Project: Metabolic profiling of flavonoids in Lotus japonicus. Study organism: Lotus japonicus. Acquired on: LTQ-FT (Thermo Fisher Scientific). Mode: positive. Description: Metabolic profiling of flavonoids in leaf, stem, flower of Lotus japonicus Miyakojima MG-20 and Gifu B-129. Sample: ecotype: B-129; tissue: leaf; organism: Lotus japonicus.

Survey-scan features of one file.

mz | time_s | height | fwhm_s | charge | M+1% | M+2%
541.1409 | 405 | 8.5e3 | 10 | - | - | -
793.2253 | 405 | 7.9e3 | 5 | - | - | -
235.1803 | 406 | 1.2e4 | 31 | - | - | -
648.2092 | 406 | 9.2e3 | 7 | - | - | -
302.1444 | 406 | 9.1e3 | 5 | - | - | -
895.3391 | 407 | 1.8e4 | 8 | 1 | 39 | -
362.0969 | 407 | 9.7e3 | 8 | - | - | -
739.1589 | 407 | 7.6e3 | 7 | - | - | -
837.1250 | 408 | 1.1e4 | 8 | 1 | 23 | -
381.0737 | 410 | 1.1e4 | 6 | - | - | -
235.1803 | 411 | 1.4e4 | 5 | - | - | -
249.2058 | 411 | 1.0e4 | 16 | 1 | 15 | -
376.0379 | 412 | 2.1e4 | 38 | - | - | -
631.1477 | 413 | 2.4e4 | 9 | 1 | 24 | -
818.9810 | 413 | 2.3e4 | 19 | - | - | -
615.1739 | 413 | 2.2e4 | 9 | 1 | 27 | -
308.0004 | 413 | 1.4e4 | 11 | - | - | -
593.1920 | 414 | 2.0e4 | 9 | 1 | 31 | -
309.9975 | 414 | 1.4e4 | 21 | - | - | -
820.9782 | 414 | 7.5e3 | 19 | 1 | 27 | -
1139.6499 | 415 | 1.3e4 | 26 | 1 | 89 | -
571.2341 | 417 | 1.2e4 | 9 | 1 | 27 | -
358.1165 | 418 | 9.7e3 | 9 | - | - | -
335.0637 | 419 | 9.6e3 | 7 | - | - | -
305.1341 | 419 | 8.7e3 | 5 | - | - | -
1027.3807 | 420 | 2.8e4 | 8 | 1 | 42 | 12
812.9896 | 425 | 1.8e4 | 20 | 1 | 31 | -
249.2058 | 425 | 9.8e3 | 14 | - | - | -
490.1764 | 426 | 1.4e4 | 9 | 1 | 20 | -
459.1018 | 426 | 1.0e4 | 4 | - | - | -
557.0691 | 426 | 9.7e3 | 4 | - | - | -
475.0742 | 427 | 8.2e3 | 4 | - | - | -
821.1953 | 428 | 2.7e4 | 4 | - | - | -
805.2212 | 428 | 2.1e4 | 5 | - | - | -
309.9974 | 428 | 1.5e4 | 8 | 1 | 18 | 35
235.1803 | 428 | 1.5e4 | 12 | - | - | -
608.2024 | 428 | 9.9e3 | 4 | - | - | -
1227.4230 | 429 | 2.7e4 | 4 | - | - | -
1043.3754 | 429 | 1.2e4 | 8 | - | - | -
321.1154 | 429 | 9.4e3 | 16 | - | - | -
